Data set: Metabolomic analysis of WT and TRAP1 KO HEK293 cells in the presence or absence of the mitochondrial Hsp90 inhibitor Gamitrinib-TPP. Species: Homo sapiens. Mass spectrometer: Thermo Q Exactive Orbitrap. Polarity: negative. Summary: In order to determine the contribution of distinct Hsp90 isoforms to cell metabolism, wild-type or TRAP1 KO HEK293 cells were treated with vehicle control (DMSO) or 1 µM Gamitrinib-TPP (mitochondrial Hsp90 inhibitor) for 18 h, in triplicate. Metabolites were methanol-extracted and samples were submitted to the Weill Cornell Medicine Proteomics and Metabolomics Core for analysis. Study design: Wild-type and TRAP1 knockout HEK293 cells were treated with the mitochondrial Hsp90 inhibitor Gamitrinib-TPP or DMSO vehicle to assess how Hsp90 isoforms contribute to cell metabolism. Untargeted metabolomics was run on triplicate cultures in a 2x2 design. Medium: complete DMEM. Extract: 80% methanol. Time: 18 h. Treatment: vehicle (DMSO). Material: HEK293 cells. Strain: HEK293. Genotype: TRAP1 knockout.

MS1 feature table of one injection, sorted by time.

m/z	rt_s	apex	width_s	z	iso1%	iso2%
109.004	285	2.7e4	261	-	-	-
120.057	285	2.6e4	157	-	-	-
130.041	286	2.7e4	24	-	-	-
192.067	301	1.3e5	22	-	-	-
158.082	302	9.9e4	31	-	-	-
155.010	302	2.5e4	12	-	-	-
128.018	304	1.3e5	22	-	-	-
150.042	304	3.0e4	11	-	-	-
150.055	304	2.6e4	15	-	-	-
164.010	304	2.4e4	8	-	-	-
91.030	305	8.0e4	24	-	-	-
130.041	305	3.2e4	18	-	-	-
144.020	305	2.8e4	23	-	-	-
145.015	305	2.7e4	24	-	-	-
141.013	306	4.8e4	24	-	-	-
141.012	309	5.3e4	47	-	-	-
164.984	309	2.4e4	161	-	-	-
126.002	311	1.3e5	20	-	-	-
241.120	311	3.8e4	20	-	-	-
170.833	312	3.4e4	162	-	-	-
169.992	313	2.0e5	19	-	-	-
251.995	313	2.8e4	15	-	-	-
149.061	313	2.5e4	183	-	-	-
188.093	319	3.5e4	20	-	-	-
272.058	323	5.7e4	18	-	-	-
248.013	324	2.4e4	18	-	-	-
275.032	325	3.9e4	16	-	-	-
198.976	325	2.4e4	282	-	-	-
249.063	327	2.7e4	24	-	-	-
155.009	328	2.4e4	77	-	-	-
91.030	329	6.3e4	18	-	-	-
130.041	329	2.5e4	19	-	-	-
141.022	332	5.5e4	83	-	-	-
153.982	335	2.8e4	26	-	-	-
290.161	335	2.3e4	13	-	-	-
158.119	335	2.3e4	16	-	-	-
188.035	337	2.7e4	18	-	-	-
141.011	340	6.2e4	46	-	-	-
155.010	340	2.3e4	13	-	-	-
286.917	347	2.9e4	160	-	-	-
155.010	351	2.3e4	12	-	-	-
203.002	352	1.0e5	18	-	-	-
257.078	352	5.2e4	18	-	-	-
270.943	352	4.6e4	141	-	-	-
176.039	354	5.3e4	18	-	-	-
146.028	354	3.4e4	16	-	-	-
209.004	360	4.4e4	231	-	-	-
142.026	362	4.4e4	11	-	-	-
147.066	363	5.9e4	19	-	-	-
133.992	366	1.3e5	19	-	-	-
206.049	366	8.5e4	16	1	15	-
265.094	367	4.8e4	16	-	-	-
286.974	368	8.2e4	138	-	-	-
141.023	375	6.4e4	57	-	-	-
243.062	375	5.8e4	18	-	-	-
142.026	376	4.3e4	10	-	-	-
177.023	376	3.0e4	18	-	-	-
279.039	376	2.3e4	16	-	-	-
158.119	380	6.4e4	16	-	-	-
216.124	380	5.1e4	14	-	-	-
202.109	380	3.5e4	16	-	-	-
195.087	382	6.1e4	16	-	-	-
151.061	382	5.7e4	24	-	-	-
172.134	382	5.2e4	17	-	-	-
358.149	382	4.8e4	13	-	-	-
232.155	382	2.9e4	13	-	-	-
248.997	382	2.3e4	40	-	-	-
245.078	383	2.9e5	16	1	10	-
281.055	383	8.6e4	18	-	-	-
155.033	383	8.3e4	14	-	-	-
142.996	383	6.6e4	99	-	-	-
276.145	383	5.2e4	16	-	-	-
308.074	383	3.7e4	16	-	-	-
231.099	383	2.4e4	18	-	-	-
305.099	384	1.1e5	16	1	16	-
283.052	385	2.5e4	16	-	-	-
155.010	385	2.4e4	32	-	-	-
144.103	387	3.8e4	20	-	-	-
242.013	388	3.1e4	17	-	-	-
251.101	393	2.4e4	73	-	-	-
141.012	396	6.9e4	56	-	-	-
204.067	397	5.8e4	16	-	-	-
427.019	397	2.8e4	65	-	-	-
328.984	399	9.5e4	95	-	-	-
410.988	401	4.6e4	79	-	-	-
368.977	401	4.2e4	80	-	-	-
155.010	401	3.1e4	21	-	-	-
162.023	403	1.2e5	15	-	-	-
302.948	403	4.0e4	116	-	-	-
463.012	403	3.1e4	44	-	-	-
270.935	404	2.8e4	300	-	-	-
114.056	405	2.0e5	20	1	7	-
274.037	405	9.3e4	15	-	-	-
277.011	405	5.1e4	15	-	-	-
365.032	405	3.4e4	36	-	-	-
360.990	405	3.2e4	58	-	-	-
291.008	405	2.6e4	126	-	-	-
296.019	405	2.6e4	13	-	-	-
226.084	405	2.5e4	12	-	-	-
352.947	407	2.8e4	104	-	-	-
